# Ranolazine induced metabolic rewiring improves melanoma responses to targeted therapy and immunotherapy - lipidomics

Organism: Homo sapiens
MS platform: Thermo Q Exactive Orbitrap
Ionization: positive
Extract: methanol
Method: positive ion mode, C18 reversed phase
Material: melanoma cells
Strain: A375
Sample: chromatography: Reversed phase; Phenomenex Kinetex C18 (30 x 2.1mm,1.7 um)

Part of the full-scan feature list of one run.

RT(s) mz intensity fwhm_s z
12 284.8887 5.5e6 14 -
12 262.9067 4.2e6 4 -
12 330.0728 4.1e6 4 -
12 352.0547 2.8e6 4 -
12 382.8655 2.7e6 6 -
12 374.0366 2.5e6 5 -
12 244.8962 1.4e6 6 -
13 164.9300 3.1e7 12 -
13 256.8205 1.6e7 4 -
13 254.8234 1.3e7 4 -
13 142.9481 9.0e6 13 -
13 430.6964 8.5e6 4 -
13 222.8885 8.3e6 7 -
13 258.8176 7.5e6 4 -
13 196.8650 7.5e6 4 -
13 432.6934 7.4e6 4 -
13 198.8621 7.3e6 4 -
13 372.7378 6.9e6 4 -
13 398.7614 6.7e6 5 -
13 280.8471 6.4e6 5 -
13 456.7199 5.9e6 4 -
13 374.7348 5.6e6 4 -
13 338.8058 5.6e6 5 -
13 340.8028 5.6e6 5 -
13 314.7791 5.5e6 4 -
13 396.7644 5.2e6 5 -
13 490.6521 5.2e6 4 -
13 282.8442 4.2e6 5 -
13 514.6787 4.1e6 4 -
13 370.7408 3.7e6 4 -
13 454.7229 3.7e6 4 -
13 458.7170 3.6e6 4 -
13 516.6758 3.5e6 4 -
13 136.0618 3.5e6 4 -
13 316.7763 3.5e6 4 -
13 312.7821 3.4e6 4 -
13 400.7583 3.2e6 5 -
13 572.6368 2.8e6 4 -
13 138.9064 2.8e6 4 -
13 574.6338 2.7e6 4 -
13 224.8856 2.7e6 7 -
13 200.8591 2.4e6 4 -
13 140.9034 2.0e6 5 -
13 512.6816 2.0e6 4 -
13 342.7998 1.6e6 5 -
13 271.9647 1.5e6 5 -
13 460.7140 1.2e6 4 -
13 480.7465 9.1e5 5 -
13 284.8413 7.4e5 5 -
13 598.6599 6.6e5 5 -
13 260.8623 6.1e5 6 -
13 576.6782 5.4e5 7 -
13 518.7201 4.4e5 7 -
13 542.6993 3.9e5 5 -
14 220.9095 1.3e7 6 -
14 222.9064 8.3e6 6 -
14 420.8265 5.0e6 5 -
14 302.8290 4.8e6 7 -
14 217.1046 4.6e6 6 1
14 261.1307 3.7e6 6 -
14 418.8296 3.6e6 5 -
14 278.8680 3.4e6 5 -
14 280.8649 3.3e6 5 -
14 304.8260 3.0e6 8 -
14 502.8293 2.8e6 6 -
14 478.7853 2.7e6 4 -
14 302.9125 2.6e6 7 -
14 360.8709 2.4e6 5 -
14 500.8327 2.3e6 5 -
14 422.8236 2.2e6 5 -
14 362.8679 2.1e6 5 -
14 560.7887 1.9e6 5 -
14 162.9508 1.8e6 8 -
14 446.8683 1.6e6 6 -
14 480.7825 1.5e6 4 -
14 538.7408 1.5e6 4 -
14 476.7884 1.5e6 4 -
14 642.7915 1.5e6 5 -
14 360.7877 1.3e6 8 -
14 562.7857 1.3e6 5 -
14 618.7472 1.3e6 4 -
14 558.7914 1.3e6 5 -
14 224.9035 1.2e6 5 -
14 362.7847 1.2e6 7 -
14 504.8271 1.2e6 6 -
14 620.7442 1.1e6 4 -
14 272.7945 1.1e6 5 -
14 282.8618 9.6e5 4 -
14 478.7020 9.0e5 5 -
14 640.7943 8.2e5 5 -
14 414.7354 8.0e5 5 -
14 238.8624 7.5e5 9 -
14 480.7648 7.4e5 6 -
14 472.6940 7.1e5 5 -
14 758.7080 6.8e5 6 -
14 364.8652 6.7e5 5 -
14 356.7766 6.7e5 8 -
14 354.7798 6.4e5 6 -
14 412.7383 6.3e5 5 -
14 296.8210 5.7e5 8 -
14 173.0784 5.5e5 5 -
14 478.7674 5.3e5 6 -
14 305.1570 5.0e5 9 -
14 203.0526 4.9e5 5 -
14 424.8200 4.7e5 5 -
14 306.8232 4.6e5 8 -
14 416.7324 4.3e5 8 -
14 476.7051 3.9e5 6 -
14 558.7078 3.9e5 5 -
14 364.7816 3.8e5 7 -
14 470.6971 3.7e5 7 -
15 244.9539 4.7e7 7 1
15 244.8705 6.2e6 9 -
15 384.9154 4.8e6 6 -
15 442.8741 4.8e6 6 -
15 444.8710 4.6e6 6 -
15 386.9123 3.2e6 6 -
15 526.8745 3.0e6 6 -
15 524.8774 2.8e6 6 -
15 246.8675 2.2e6 8 -
15 606.8802 2.2e6 6 -
15 584.8333 2.0e6 6 -
15 304.9095 1.7e6 6 -
15 666.8358 1.7e6 6 -
15 582.8358 1.5e6 6 -
15 236.8833 1.3e6 6 -
15 664.8388 1.2e6 6 -
15 748.8397 1.2e6 6 -
15 724.7946 9.8e5 6 -
15 586.8303 9.6e5 6 -
15 238.8804 9.1e5 6 -
15 644.7883 8.4e5 5 -
15 584.7495 8.1e5 7 -
15 528.8718 7.7e5 6 -
15 806.7974 7.7e5 5 -
15 746.8417 7.2e5 5 -
15 176.0658 7.1e5 7 -
15 502.7463 6.9e5 6 -
15 668.8327 6.6e5 6 -
15 420.8091 6.5e5 6 -
15 722.7974 6.2e5 5 -
15 782.7526 6.1e5 5 -
15 436.8008 6.1e5 6 -
15 726.7929 6.0e5 5 -
15 500.7492 5.6e5 6 -
15 560.7049 5.5e5 5 -
15 210.0501 5.3e5 7 -
15 750.8366 5.2e5 5 -
15 502.8119 5.1e5 6 -
15 504.8088 5.1e5 5 -
15 164.9477 5.0e5 7 -
15 600.8075 4.1e5 5 -
15 376.8451 4.0e5 7 -
15 666.7537 4.0e5 5 -
15 586.7471 3.6e5 7 -
15 191.0401 3.4e5 7 -
17 490.9631 1.3e7 6 1
17 408.9598 1.2e7 7 1
17 293.0994 8.4e6 6 1
17 466.9187 7.3e6 7 1
17 260.9278 6.7e6 6 -
17 548.9218 4.6e6 7 1
17 309.0734 3.7e6 3 -
17 630.9246 3.5e6 6 -
17 326.9569 2.9e6 7 1
17 262.9250 2.5e6 7 -
17 843.0195 2.2e6 5 -
17 712.9276 2.1e6 5 -
17 608.8780 1.9e6 6 -
17 632.9229 1.8e6 5 -
17 818.9748 1.7e6 5 -
17 280.0920 1.7e6 3 -
17 688.8833 1.6e6 6 -
17 714.9250 1.5e6 5 -
17 690.8803 1.5e6 6 -
17 794.9304 1.4e6 5 -
17 384.8322 1.3e6 7 -
17 772.8836 1.2e6 5 -
17 770.8860 1.1e6 5 -
17 482.8928 1.1e6 6 -
17 466.8353 1.1e6 7 -
17 630.8414 1.0e6 6 -
17 796.9279 1.0e6 4 -
17 548.8383 1.0e6 6 -
17 564.8957 9.3e5 6 -
17 606.7969 9.0e5 5 -
17 852.8889 9.0e5 5 -
17 400.8897 8.9e5 6 -
17 444.8536 8.9e5 6 -
17 484.8897 8.7e5 6 -
17 876.9329 8.3e5 4 -
17 854.8869 8.3e5 5 -
17 460.8448 8.0e5 6 -
17 608.7945 8.0e5 5 -
17 550.9003 7.8e5 5 -
17 470.9130 7.8e5 6 -
17 468.8326 7.7e5 6 -
17 386.8292 7.6e5 7 -
17 900.9779 7.5e5 4 -
17 458.8481 7.1e5 7 -
17 304.8916 7.1e5 7 -
17 830.8420 6.8e5 5 -
17 526.7911 6.8e5 8 -
17 524.7937 6.8e5 5 -
17 444.7879 6.6e5 7 -
17 442.7910 6.5e5 7 -
17 540.8511 6.2e5 5 -
17 402.8865 6.0e5 6 -
17 566.8931 5.9e5 5 -
17 342.9312 5.8e5 6 -
17 446.8505 5.8e5 6 -
17 828.8440 5.8e5 5 -
17 542.8486 5.7e5 6 -
17 712.8443 5.7e5 5 -
17 610.8754 5.6e5 6 -
17 340.0716 5.1e5 4 -
17 552.9162 4.9e5 5 -
17 622.8543 4.7e5 5 -
17 728.9006 4.5e5 5 -
17 299.0089 4.5e5 5 -
17 648.8971 4.4e5 5 -
17 388.9095 4.3e5 6 -
17 276.9016 4.3e5 5 -
17 624.8521 4.3e5 5 -
17 320.8002 4.1e5 7 -
17 912.8448 4.1e5 5 -
17 470.8948 4.0e5 5 -
17 446.8327 3.6e5 6 -
17 318.8866 3.3e5 6 -
18 268.9982 1.4e8 7 1
18 186.9953 4.9e7 7 1
18 433.0044 4.1e7 5 1
18 515.0077 2.9e7 5 1
18 351.0014 1.8e7 6 1
18 597.0105 1.3e7 5 1
18 284.9722 1.3e7 6 1
18 572.9662 7.6e6 6 1
18 679.0134 6.3e6 5 1
18 350.9179 5.9e6 6 1
18 448.9784 5.2e6 5 1
18 654.9690 5.1e6 6 1
18 326.8735 4.1e6 7 -
18 761.0164 3.6e6 5 -
18 202.9692 3.5e6 6 -
18 530.9818 3.5e6 5 -
18 366.9755 3.2e6 6 -
18 736.9720 2.9e6 6 1
18 246.9331 2.5e6 8 -
18 408.8764 2.1e6 6 -
18 506.9371 1.9e6 6 -
18 424.9340 1.9e6 6 -
18 490.8800 1.6e6 6 -
18 226.9878 1.6e6 6 -
18 612.9843 1.5e6 5 -
18 328.9363 1.5e6 7 -
18 328.8703 1.4e6 7 -
18 588.9401 1.4e6 5 -
18 468.8979 1.4e6 7 -
18 265.1117 1.3e6 9 -
18 572.8826 1.3e6 6 -
18 492.9421 1.2e6 6 -
18 654.8857 1.2e6 5 -
18 678.9310 1.2e6 5 -
18 254.9827 1.1e6 9 -
18 508.9341 8.2e5 5 -
18 550.8357 8.1e5 6 -
18 632.8389 8.0e5 6 -
18 670.9426 7.8e5 5 -
18 736.8890 7.2e5 5 -
18 526.8564 7.1e5 6 -
18 574.9445 7.1e5 5 -
18 426.9305 7.0e5 5 -
18 410.8728 6.7e5 5 -
18 760.9341 6.7e5 5 -
18 492.8771 6.6e5 5 -
18 388.8739 6.3e5 6 -
18 418.9889 6.2e5 5 -
18 318.8028 6.0e5 8 -
18 820.9731 5.9e5 5 -
18 500.9909 5.7e5 6 -
18 204.9225 5.5e5 9 -
18 656.8843 5.1e5 5 -
18 1007.0255 5.1e5 3 -
18 231.6492 5.0e5 6 -
18 818.8921 4.8e5 5 -
18 202.9433 4.7e5 5 -
18 574.8803 4.6e5 6 -
18 298.8182 4.5e5 9 -
18 300.9463 3.8e5 5 -
18 842.9360 3.6e5 5 -
18 464.9522 3.5e5 5 -
18 410.9393 3.3e5 5 -
19 397.1045 3.2e8 7 1
19 381.1305 2.4e8 7 1
19 755.2457 1.5e7 5 1
19 739.2718 1.4e7 6 1
19 180.9038 2.4e6 12 -
19 292.9593 1.6e6 6 -
19 485.1154 9.2e5 5 1
19 146.0188 8.3e5 8 -
19 128.9536 8.2e5 6 -
19 366.8917 7.2e5 7 -
19 456.9650 6.9e5 5 -
19 127.9228 6.5e5 6 -
19 567.1184 6.5e5 5 -
19 374.9620 5.9e5 5 -
19 545.1366 5.5e5 5 -
19 127.9202 4.3e5 5 -
20 359.1486 1.9e8 7 1
20 376.1753 8.1e7 7 1
20 341.1382 9.9e6 7 1
20 253.1069 8.9e6 8 1
20 463.1335 4.1e6 7 1
20 267.0862 4.0e6 8 1
20 251.0912 3.2e6 8 1
20 147.0651 3.2e6 8 1
20 439.0889 1.5e6 6 1
20 403.1121 7.5e5 6 -
20 235.0965 6.3e5 7 -
20 734.3167 4.4e5 5 1
20 219.1015 3.9e5 6 -
20 145.0495 3.6e5 6 -
21 417.2017 7.7e7 11 1
21 249.0757 1.5e6 7 -
21 501.0892 5.7e5 6 -
21 129.0546 3.6e5 6 -
23 446.2534 2.5e6 10 1
23 404.2068 1.4e6 11 1
23 432.2384 6.3e5 11 1
23 359.1675 6.0e5 10 -
23 308.0911 4.7e5 11 -
24 390.1912 8.1e5 11 -
27 301.1410 1.0e6 27 -
30 154.1203 7.4e5 23 -
34 140.1047 6.8e5 24 1
40 490.0806 3.9e6 9 1
58 505.2343 1.8e6 8 1
58 447.1811 5.0e5 8 1
83 355.2849 1.9e6 9 1
83 373.2956 4.0e5 8 1
90 496.3408 1.5e6 9 1
90 526.3152 4.8e5 7 1
90 583.3254 4.3e5 4 1
94 522.3567 9.6e5 9 1
96 480.3098 4.0e5 8 1
98 325.2356 2.0e6 5 1
98 285.2429 1.3e6 5 1
98 303.2536 8.8e5 5 1
98 422.3120 5.0e5 12 1
100 336.3267 4.1e5 5 -
101 438.2989 4.9e5 5 1
107 379.2850 4.1e5 5 -
108 524.3724 6.1e5 5 1
111 482.3253 5.3e5 5 1
114 508.3768 4.6e5 5 1
116 353.2662 1.5e8 5 1
116 313.2736 7.3e7 5 1
116 331.2843 5.2e7 5 1
116 683.5433 9.9e6 5 1
116 348.3111 9.3e6 5 1
116 369.2403 4.8e6 5 1
116 239.2370 3.3e6 5 1
116 249.2538 3.0e6 14 1
116 691.5295 2.5e6 13 1
116 257.2475 2.3e6 5 1
116 299.2946 1.6e6 5 1
116 317.3051 1.5e6 5 -
116 686.5747 1.3e6 6 1
116 126.2381 1.3e6 5 -
116 515.3962 7.2e5 4 2
116 690.5328 6.2e5 13 -
116 221.2267 5.0e5 4 -
116 159.7421 4.5e5 5 -
116 707.5032 3.9e5 7 1
116 142.4260 3.8e5 4 -
117 727.6007 4.8e6 14 1
117 466.3296 1.1e6 5 1
117 726.6040 1.1e6 14 -
117 599.3697 4.4e5 4 1
119 435.2702 4.0e5 16 1
122 379.2821 1.8e6 6 1
122 357.2999 7.6e5 6 1
122 339.2897 4.0e5 6 1
122 265.2528 3.8e5 6 -
123 367.2822 8.7e5 4 -
127 444.3802 5.2e5 9 1
128 755.6324 9.2e5 4 1
130 711.5747 5.8e5 8 1
131 381.2977 1.2e8 6 1
131 341.3053 4.6e7 5 1
131 359.3157 4.2e7 5 1
131 739.6061 9.3e6 6 1
131 376.3426 8.5e6 5 1
131 397.2717 5.3e6 6 1
131 267.2684 2.6e6 6 1
131 235.2382 2.3e6 23 -
131 627.4008 2.2e6 5 1
131 747.5924 1.7e6 8 1
131 285.2790 1.7e6 5 1
131 263.2695 1.6e6 15 1
